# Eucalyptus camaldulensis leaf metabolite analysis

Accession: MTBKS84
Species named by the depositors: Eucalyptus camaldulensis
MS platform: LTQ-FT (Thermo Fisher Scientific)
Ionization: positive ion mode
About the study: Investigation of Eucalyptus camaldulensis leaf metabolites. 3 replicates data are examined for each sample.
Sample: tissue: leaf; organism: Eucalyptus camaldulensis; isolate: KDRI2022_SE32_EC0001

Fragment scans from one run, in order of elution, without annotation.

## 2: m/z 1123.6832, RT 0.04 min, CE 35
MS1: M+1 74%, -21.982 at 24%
994.595 66
1065.620 999
1105.664 226

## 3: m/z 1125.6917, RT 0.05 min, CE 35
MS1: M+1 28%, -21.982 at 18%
996.581 55
1066.608 494
1067.624 999
1106.635 90
1107.675 275

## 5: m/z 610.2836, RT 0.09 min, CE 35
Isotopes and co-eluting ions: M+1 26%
195.130 171
236.153 68
365.238 117
366.275 107
368.202 80
369.291 76
397.291 769
398.303 674
436.220 101
437.248 128
448.225 905
449.253 999
577.279 94
578.262 246

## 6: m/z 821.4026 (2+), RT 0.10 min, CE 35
668.485 802
676.805 306
682.360 605
683.063 294
733.775 429
738.909 360
803.906 400
804.589 547
812.383 448
813.156 999
1133.587 419
1169.486 480
1226.488 635
1246.621 470

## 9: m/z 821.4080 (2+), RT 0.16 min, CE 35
668.547 802
677.157 350
682.252 493
682.951 235
733.688 270
738.926 426
799.039 384
804.253 436
812.648 999
1133.564 339
1169.459 345
1226.525 408
1246.580 405
1247.586 241

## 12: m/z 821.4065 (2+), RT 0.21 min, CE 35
668.393 521
682.538 979
690.783 289
725.131 343
733.375 282
738.827 448
799.242 366
804.162 831
812.710 999
1133.458 440
1169.502 515
1226.555 552
1227.559 283
1246.581 464

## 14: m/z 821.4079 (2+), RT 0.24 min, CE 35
478.311 255
668.532 551
682.463 993
724.766 263
738.777 293
803.783 246
804.694 571
812.715 999
1133.475 246
1169.483 532
1170.583 228
1226.502 485
1227.539 350
1246.638 394

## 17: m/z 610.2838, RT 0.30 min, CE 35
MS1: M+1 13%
195.079 169
236.209 65
365.221 100
366.238 99
368.199 70
369.278 52
397.232 683
398.254 555
436.225 135
437.304 85
448.250 999
449.267 662
577.301 124
578.290 187

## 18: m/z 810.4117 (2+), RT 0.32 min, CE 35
666.005 143
679.992 505
722.561 127
727.727 65
736.530 999
788.122 149
793.224 80
994.454 45
1065.458 81
1164.503 197
1165.522 79
1221.540 92

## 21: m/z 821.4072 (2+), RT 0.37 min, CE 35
478.291 322
668.554 596
682.251 543
682.970 459
739.550 360
799.105 306
804.240 625
805.068 362
812.784 999
813.589 404
1133.525 372
1169.486 496
1226.493 365
1246.603 439

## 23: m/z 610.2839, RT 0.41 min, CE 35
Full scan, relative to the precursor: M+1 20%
195.069 165
236.143 70
365.218 88
366.274 77
368.228 98
397.298 737
398.275 439
436.216 138
437.190 77
448.242 999
449.303 608
577.264 128
578.357 162
592.208 42

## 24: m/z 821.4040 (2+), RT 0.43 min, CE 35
668.430 367
682.315 583
683.061 322
690.986 248
733.626 303
739.123 581
804.218 656
812.728 999
813.577 367
1133.509 343
1169.436 338
1226.505 397
1246.653 377
1247.709 264

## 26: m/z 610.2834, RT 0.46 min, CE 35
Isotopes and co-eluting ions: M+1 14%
195.138 151
365.260 97
366.228 113
368.152 92
369.359 81
397.207 708
398.270 716
436.223 127
437.251 131
448.219 999
449.286 907
577.389 92
578.327 280
592.314 54

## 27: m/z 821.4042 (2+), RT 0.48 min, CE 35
478.247 342
668.223 511
682.530 999
690.800 285
725.084 436
738.791 433
799.162 415
804.156 496
804.901 339
812.781 970
1133.476 312
1169.462 403
1226.511 445
1246.704 390

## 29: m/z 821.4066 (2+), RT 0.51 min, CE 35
290.268 290
668.406 390
676.989 654
680.358 298
683.009 496
702.375 999
716.127 673
734.093 350
790.538 564
792.380 794
804.074 643
812.548 399
1147.528 315
1247.561 492

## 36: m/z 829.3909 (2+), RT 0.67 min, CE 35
583.338 999
584.371 150
680.362 123
701.117 136
709.969 236
797.383 227
798.018 161
811.895 133
812.636 155
978.424 80
1057.233 129
1058.311 383
1059.479 120
1075.406 186

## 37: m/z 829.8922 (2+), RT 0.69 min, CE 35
583.459 999
584.458 155
680.418 116
701.132 113
707.535 212
710.047 159
797.742 799
809.162 114
812.193 99
812.990 121
821.520 133
1058.445 326
1059.442 129
1075.864 205

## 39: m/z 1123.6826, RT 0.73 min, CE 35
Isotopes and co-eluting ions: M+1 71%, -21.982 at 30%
994.583 72
1065.613 999
1105.683 242

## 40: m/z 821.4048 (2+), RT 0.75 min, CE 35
668.688 370
677.337 199
682.601 530
733.959 226
739.123 309
799.560 224
804.345 227
805.120 437
813.055 999
814.086 192
1169.452 179
1170.455 267
1227.577 269
1247.649 275

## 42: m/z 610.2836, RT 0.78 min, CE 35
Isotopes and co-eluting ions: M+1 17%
195.058 154
236.214 67
365.196 106
366.211 92
368.198 74
369.168 72
397.289 670
398.301 513
436.231 135
437.240 99
448.242 999
449.330 810
577.268 118
578.266 175

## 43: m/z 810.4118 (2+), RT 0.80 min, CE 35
665.816 126
666.528 56
680.001 532
722.557 159
727.699 94
736.550 999
787.874 115
788.494 62
793.152 93
1065.509 84
1164.556 184
1165.648 95
1221.563 87
1222.681 48

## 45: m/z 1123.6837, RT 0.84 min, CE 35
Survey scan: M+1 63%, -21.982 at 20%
994.569 77
1037.643 40
1065.604 999
1105.667 246

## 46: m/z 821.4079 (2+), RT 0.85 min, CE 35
668.595 525
682.212 370
683.060 324
733.665 243
739.037 380
804.431 365
805.124 261
812.748 999
813.606 305
1133.466 359
1169.488 236
1170.548 285
1226.490 345
1246.553 283

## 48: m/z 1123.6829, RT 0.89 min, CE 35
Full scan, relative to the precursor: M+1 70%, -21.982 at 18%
994.556 79
1065.638 999
1105.629 255

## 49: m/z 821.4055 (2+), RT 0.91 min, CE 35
478.365 200
668.570 536
677.094 258
682.573 636
738.875 297
799.230 248
804.249 539
812.732 999
813.667 305
1133.477 283
1169.462 283
1170.595 207
1226.520 338
1246.612 287

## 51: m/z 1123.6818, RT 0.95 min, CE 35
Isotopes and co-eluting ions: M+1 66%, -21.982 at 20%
994.607 74
1037.642 44
1065.618 999
1066.638 40
1105.647 249

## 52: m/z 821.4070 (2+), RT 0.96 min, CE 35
478.324 225
668.500 477
682.458 623
691.049 262
725.113 228
738.986 369
799.150 278
804.225 501
812.651 999
1133.500 249
1169.423 356
1226.540 464
1246.559 439
1247.510 235

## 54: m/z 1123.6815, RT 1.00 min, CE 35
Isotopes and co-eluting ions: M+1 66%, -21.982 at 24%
994.596 78
1065.625 999
1105.648 234

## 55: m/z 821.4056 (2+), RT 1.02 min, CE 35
668.517 649
677.026 325
682.488 999
691.083 307
739.052 636
799.215 350
804.689 497
812.363 532
813.056 878
1133.529 340
1169.535 537
1226.462 494
1227.489 310
1246.720 481

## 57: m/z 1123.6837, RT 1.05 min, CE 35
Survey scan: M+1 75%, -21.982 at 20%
994.583 78
1065.613 999
1105.673 247

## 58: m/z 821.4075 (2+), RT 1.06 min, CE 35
668.557 952
682.637 998
733.669 414
739.025 748
799.244 391
804.236 975
812.401 746
813.078 999
1133.481 527
1169.510 828
1226.537 742
1227.530 380
1246.537 595
1247.544 349

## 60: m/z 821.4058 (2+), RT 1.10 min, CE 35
478.229 340
668.518 954
677.071 453
682.336 776
733.582 339
738.856 332
804.288 999
812.434 648
813.121 915
1133.555 498
1169.503 586
1226.489 602
1227.484 336
1246.589 563

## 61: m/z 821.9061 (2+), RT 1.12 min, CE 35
668.273 410
668.963 362
682.543 999
733.605 300
738.753 291
739.540 249
799.628 268
804.226 520
812.687 988
813.486 319
1133.511 266
1169.467 415
1226.620 480
1246.606 410

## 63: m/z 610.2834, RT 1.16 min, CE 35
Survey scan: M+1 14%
195.102 147
236.129 61
365.279 93
366.269 52
368.227 98
397.231 702
398.236 352
436.202 128
437.261 57
448.211 999
449.210 456
577.295 145
578.303 119

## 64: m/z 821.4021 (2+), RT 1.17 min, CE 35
478.296 293
668.476 541
677.018 250
682.573 881
733.389 212
738.995 539
799.223 246
804.251 665
812.719 999
1133.583 352
1169.468 289
1226.509 422
1227.634 274
1246.609 449

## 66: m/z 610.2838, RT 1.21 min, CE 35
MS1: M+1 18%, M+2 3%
195.049 150
236.169 72
365.212 112
366.238 69
368.266 85
397.220 742
398.260 419
436.083 150
437.168 71
448.209 999
449.317 551
577.280 130
578.292 126
592.287 45

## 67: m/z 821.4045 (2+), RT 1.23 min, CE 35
478.376 197
668.513 559
677.055 259
682.510 797
691.080 385
725.159 323
739.051 373
804.307 470
812.729 999
1133.513 269
1169.414 413
1226.509 401
1227.505 238
1246.609 359

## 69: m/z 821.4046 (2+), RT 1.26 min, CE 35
478.262 296
668.277 351
668.929 231
682.488 874
691.055 245
725.259 216
733.680 245
738.761 231
804.152 602
812.668 999
1133.518 300
1169.495 338
1226.463 442
1246.614 353

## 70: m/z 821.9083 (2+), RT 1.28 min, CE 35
668.318 268
668.963 276
677.104 236
682.542 651
733.563 297
804.161 537
805.074 243
812.739 999
813.483 251
1133.527 247
1169.453 317
1226.473 349
1227.498 234
1246.526 261

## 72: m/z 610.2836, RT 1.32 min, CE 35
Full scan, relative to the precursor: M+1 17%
195.177 137
236.185 67
365.202 97
366.229 64
368.140 104
369.309 42
397.248 709
398.266 364
436.221 136
437.306 57
448.218 999
449.224 451
577.298 155
578.381 133

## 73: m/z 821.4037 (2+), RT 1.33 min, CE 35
668.482 522
682.535 849
690.723 264
733.674 283
739.021 454
799.101 263
804.624 558
812.714 999
813.430 355
1133.484 330
1169.475 260
1226.514 429
1246.617 349
1247.571 290

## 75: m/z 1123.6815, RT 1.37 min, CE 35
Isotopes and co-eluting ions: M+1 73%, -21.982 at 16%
994.563 66
1037.658 41
1065.632 999
1105.652 231

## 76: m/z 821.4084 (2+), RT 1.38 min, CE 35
478.345 201
668.563 631
682.408 897
691.012 261
725.040 210
738.961 406
804.545 519
812.702 999
1133.535 274
1169.454 338
1170.574 254
1226.474 442
1227.550 230
1246.629 384

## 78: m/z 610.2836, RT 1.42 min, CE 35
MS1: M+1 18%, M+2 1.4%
195.071 148
236.136 65
365.214 91
366.225 78
368.226 85
369.192 42
397.296 717
398.300 438
436.176 137
437.293 89
448.222 999
449.234 610
577.265 131
578.286 166

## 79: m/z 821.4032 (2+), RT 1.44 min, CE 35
668.288 288
669.013 315
682.305 578
683.146 364
691.075 246
733.708 257
739.029 365
804.308 552
812.386 407
813.142 999
1133.566 306
1169.494 333
1226.511 442
1246.541 337

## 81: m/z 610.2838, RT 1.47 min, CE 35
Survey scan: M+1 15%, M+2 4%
195.123 134
236.148 61
365.253 93
366.240 58
368.231 95
397.271 756
398.301 250
436.142 139
437.210 49
448.233 999
449.228 343
577.276 152
578.333 90

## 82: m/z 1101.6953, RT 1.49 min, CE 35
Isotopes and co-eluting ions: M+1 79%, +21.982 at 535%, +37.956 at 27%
339.179 70
485.354 186
486.298 86
607.238 83
647.404 240
665.296 999
745.459 47
891.449 47
892.413 47
1043.501 177
1083.696 249

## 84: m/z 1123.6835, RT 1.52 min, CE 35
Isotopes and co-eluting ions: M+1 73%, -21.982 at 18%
994.571 77
1037.605 49
1065.620 999
1105.657 239

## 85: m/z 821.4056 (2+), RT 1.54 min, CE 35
668.605 396
682.332 329
682.975 344
733.615 278
738.796 207
804.167 429
804.979 263
812.726 999
813.617 315
1133.488 272
1169.538 263
1226.482 314
1227.520 230
1246.594 268

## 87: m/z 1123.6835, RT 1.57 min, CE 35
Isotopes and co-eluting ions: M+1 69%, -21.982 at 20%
994.567 71
1065.650 999
1105.651 240

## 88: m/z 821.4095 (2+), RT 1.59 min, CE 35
668.492 388
677.139 232
682.543 582
691.044 249
739.081 333
799.123 250
804.128 328
805.012 346
812.776 999
813.594 318
1169.434 225
1226.567 334
1227.512 248
1246.616 276

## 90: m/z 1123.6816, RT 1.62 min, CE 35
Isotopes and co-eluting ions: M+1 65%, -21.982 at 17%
994.581 75
1065.646 999
1105.654 258

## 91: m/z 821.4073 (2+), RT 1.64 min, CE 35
478.271 198
668.609 479
682.541 812
691.060 234
739.038 381
799.199 242
804.240 445
805.059 289
812.725 999
813.527 198
1133.552 239
1169.517 279
1226.494 344
1246.645 246

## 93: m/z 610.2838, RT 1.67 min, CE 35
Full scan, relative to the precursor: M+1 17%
195.103 137
236.127 55
365.200 107
366.252 64
368.253 74
397.273 742
398.293 345
436.242 134
437.189 48
448.224 999
449.239 466
577.259 139
578.359 119
592.300 45

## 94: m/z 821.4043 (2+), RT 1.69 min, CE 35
668.290 325
668.962 282
682.555 909
725.087 260
739.034 400
804.220 599
804.970 265
812.749 999
813.608 387
1133.510 279
1169.421 281
1226.517 456
1227.531 305
1246.589 370

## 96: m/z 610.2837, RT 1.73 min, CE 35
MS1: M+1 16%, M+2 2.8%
195.087 128
236.166 64
365.209 104
366.232 42
368.219 88
397.269 740
398.297 242
436.218 136
437.187 41
448.230 999
449.322 314
577.275 174
578.348 92
592.286 40

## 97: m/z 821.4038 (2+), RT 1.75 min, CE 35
668.538 832
682.270 999
682.889 419
691.008 425
725.059 406
739.131 563
799.134 451
804.515 794
812.385 611
813.145 895
1133.581 669
1169.553 557
1226.509 692
1246.553 450

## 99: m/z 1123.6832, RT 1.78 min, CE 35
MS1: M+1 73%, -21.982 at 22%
994.579 74
1065.627 999
1095.677 41
1105.677 245

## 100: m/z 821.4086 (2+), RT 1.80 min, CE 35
668.556 514
677.134 264
682.552 704
691.057 237
733.670 223
738.980 436
804.547 571
812.686 999
813.606 259
1133.541 253
1169.465 290
1170.519 217
1226.514 480
1246.555 319

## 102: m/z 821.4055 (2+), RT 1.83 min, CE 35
478.256 240
668.583 495
682.581 777
733.645 254
739.034 470
799.209 280
804.565 592
812.772 999
813.484 230
1133.538 276
1169.470 388
1226.504 478
1246.566 303
1247.556 244

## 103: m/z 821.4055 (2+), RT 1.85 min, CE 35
668.541 682
682.598 999
690.908 348
733.641 412
738.991 576
804.205 728
812.395 560
813.063 697
1133.507 432
1169.506 487
1226.508 639
1227.486 331
1246.625 504
1247.696 360

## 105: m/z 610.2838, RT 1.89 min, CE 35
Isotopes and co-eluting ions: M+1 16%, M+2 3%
195.152 141
236.164 65
365.224 114
366.254 50
368.200 103
397.270 753
398.287 304
436.225 126
437.307 49
448.237 999
449.262 399
577.293 165
578.354 102

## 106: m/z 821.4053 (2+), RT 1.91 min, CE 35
668.490 585
682.261 584
682.872 352
690.944 252
725.141 283
739.058 482
804.183 677
812.709 999
1133.537 294
1169.526 439
1226.599 495
1227.569 255
1246.573 456
1247.623 274

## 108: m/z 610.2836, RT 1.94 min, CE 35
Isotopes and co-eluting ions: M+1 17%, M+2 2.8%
195.081 137
236.202 69
365.235 104
366.243 56
368.146 91
397.266 733
398.293 252
436.141 153
437.248 41
448.237 999
449.236 362
577.251 155
578.261 84

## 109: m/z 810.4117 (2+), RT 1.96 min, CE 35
665.875 107
666.480 49
679.989 543
722.589 138
728.002 41
736.523 999
788.062 174
793.101 87
994.469 46
1065.495 90
1164.532 204
1165.569 92
1221.538 100

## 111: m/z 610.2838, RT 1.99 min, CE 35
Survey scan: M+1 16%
195.065 156
236.130 63
365.252 99
366.244 51
368.230 87
397.243 772
398.262 260
436.196 122
437.260 44
448.216 999
449.232 320
577.267 154
578.340 83

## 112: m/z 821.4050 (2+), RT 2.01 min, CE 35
668.564 487
677.035 255
682.595 848
725.193 291
733.492 208
739.021 350
799.173 302
804.196 486
812.648 999
1133.560 315
1169.522 432
1226.493 491
1227.519 232
1246.580 326

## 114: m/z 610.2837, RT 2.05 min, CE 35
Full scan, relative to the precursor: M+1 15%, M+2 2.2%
195.113 129
236.177 61
365.288 97
366.288 52
368.276 85
397.278 782
398.292 212
436.212 134
448.243 999
449.220 292
577.278 164
578.283 78

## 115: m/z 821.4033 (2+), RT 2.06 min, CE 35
668.477 514
677.061 323
682.278 750
682.937 303
691.029 270
733.587 305
739.040 484
799.104 345
804.150 573
812.676 999
1133.540 356
1169.450 459
1226.521 449
1246.635 461

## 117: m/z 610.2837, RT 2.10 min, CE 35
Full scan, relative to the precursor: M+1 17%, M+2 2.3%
195.097 157
236.145 64
365.201 103
366.301 68
368.173 104
369.178 44
397.237 697
398.236 402
436.093 138
437.259 65
448.229 999
449.218 576
577.296 153
578.296 139

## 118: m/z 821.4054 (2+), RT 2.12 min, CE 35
668.560 639
682.499 852
690.820 242
725.125 249
733.590 328
738.939 477
799.175 354
804.606 549
812.697 999
1133.522 364
1169.515 485
1226.466 485
1227.503 307
1246.668 418

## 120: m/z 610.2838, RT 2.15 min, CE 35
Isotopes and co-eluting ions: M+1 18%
195.119 152
236.177 67
365.233 100
366.223 71
368.224 94
397.258 738
398.263 384
436.114 157
437.271 64
448.222 999
449.236 516
577.288 148
578.289 127

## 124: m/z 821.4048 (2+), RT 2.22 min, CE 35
668.555 679
677.044 338
682.508 999
738.873 292
799.143 255
803.784 314
804.534 604
812.432 479
813.086 788
1133.560 340
1169.484 459
1226.504 629
1227.569 353
1246.559 391

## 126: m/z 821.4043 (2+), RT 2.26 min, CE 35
668.551 520
677.019 234
682.528 778
690.990 244
725.050 269
733.558 310
739.013 393
799.036 273
804.677 543
812.722 999
1133.518 275
1169.430 360
1226.609 404
1246.608 289

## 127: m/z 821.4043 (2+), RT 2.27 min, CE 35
648.310 235
668.508 635
682.422 887
691.046 260
725.111 276
733.548 279
738.793 418
799.095 387
804.625 630
812.747 999
1133.569 345
1169.567 365
1226.529 493
1246.634 576

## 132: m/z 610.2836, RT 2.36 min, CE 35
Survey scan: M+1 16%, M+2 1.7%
195.089 141
236.180 68
365.250 99
366.215 48
368.218 86
397.229 717
398.235 253
436.133 135
448.231 999
449.229 314
577.297 153
578.273 73

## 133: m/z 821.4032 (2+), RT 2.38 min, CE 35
478.231 262
668.483 719
676.885 203
682.495 924
691.219 237
738.764 420
799.155 271
804.532 619
812.686 999
962.524 199
1133.573 356
1169.571 366
1226.550 449
1246.716 460

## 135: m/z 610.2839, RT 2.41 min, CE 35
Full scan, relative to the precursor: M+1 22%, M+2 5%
195.084 132
236.191 68
365.241 96
366.224 50
368.142 97
397.247 709
398.253 271
436.146 147
437.281 54
448.229 999
449.234 360
577.280 152
578.275 96

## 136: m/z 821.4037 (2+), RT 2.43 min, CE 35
668.484 516
677.033 377
682.594 999
724.996 341
733.678 400
739.021 537
799.275 373
804.211 723
812.364 463
812.977 654
1133.528 413
1169.515 460
1226.506 480
1246.640 481

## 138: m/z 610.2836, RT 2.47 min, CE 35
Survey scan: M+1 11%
195.101 128
236.221 58
365.238 104
366.237 46
368.167 105
397.291 765
398.284 260
436.223 133
437.235 41
448.257 999
449.225 319
577.284 167
578.272 79

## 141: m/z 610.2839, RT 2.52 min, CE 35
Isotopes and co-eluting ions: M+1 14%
195.096 138
236.123 71
365.288 107
366.253 58
368.184 94
397.243 710
398.254 307
436.127 136
437.176 50
448.234 999
449.237 384
577.284 167
578.288 103

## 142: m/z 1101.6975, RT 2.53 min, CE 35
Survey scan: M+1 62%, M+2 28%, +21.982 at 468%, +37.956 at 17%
339.152 42
485.329 162
486.319 77
504.302 43
607.358 118
647.389 245
665.369 999
891.338 68
892.255 55
1043.433 164
1083.564 292

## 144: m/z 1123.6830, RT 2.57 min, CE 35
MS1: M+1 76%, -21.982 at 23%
994.568 78
1037.631 41
1065.640 999
1105.659 245

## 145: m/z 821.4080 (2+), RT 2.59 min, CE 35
668.560 558
677.125 335
682.334 722
682.993 390
690.956 270
738.993 432
799.227 303
804.532 637
812.411 439
813.092 999
1133.552 337
1169.525 387
1226.514 407
1246.668 378

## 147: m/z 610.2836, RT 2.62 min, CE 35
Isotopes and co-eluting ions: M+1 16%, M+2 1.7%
195.109 134
236.185 63
365.221 88
366.245 64
368.294 93
397.227 706
398.273 326
436.266 127
437.302 57
448.241 999
449.249 438
577.279 143
578.285 123

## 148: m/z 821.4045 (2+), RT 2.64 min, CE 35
668.513 610
677.084 320
682.519 763
690.884 213
725.147 262
733.742 300
739.039 467
799.073 262
804.252 612
812.685 999
1133.542 284
1169.517 299
1226.504 429
1246.663 284

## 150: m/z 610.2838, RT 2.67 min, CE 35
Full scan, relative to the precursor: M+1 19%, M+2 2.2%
195.080 138
236.169 60
365.244 103
366.254 54
368.190 89
397.269 728
398.296 258
436.216 136
437.268 44
448.252 999
449.243 345
577.258 157
578.239 95

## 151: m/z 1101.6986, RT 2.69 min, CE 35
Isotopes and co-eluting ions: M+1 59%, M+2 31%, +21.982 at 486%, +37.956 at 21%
339.258 69
391.372 50
485.353 198
486.379 63
504.260 50
607.392 78
632.297 47
647.376 323
665.404 999
745.212 52
891.397 63
892.394 74
1043.452 151
1083.537 300

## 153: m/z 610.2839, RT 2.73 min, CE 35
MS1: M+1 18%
195.098 139
236.193 74
365.180 102
366.232 57
368.194 92
397.259 723
398.271 341
436.203 126
437.171 53
448.234 999
449.236 476
577.306 157
578.365 107

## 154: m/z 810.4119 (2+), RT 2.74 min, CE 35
666.037 133
679.998 517
722.612 153
727.744 63
736.523 999
788.057 178
793.512 72
994.461 53
1065.503 85
1164.533 203
1165.687 71
1221.531 90
1222.682 42

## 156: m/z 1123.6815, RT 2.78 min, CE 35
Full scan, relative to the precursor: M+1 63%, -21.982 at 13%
994.528 67
1065.630 999
1105.634 245
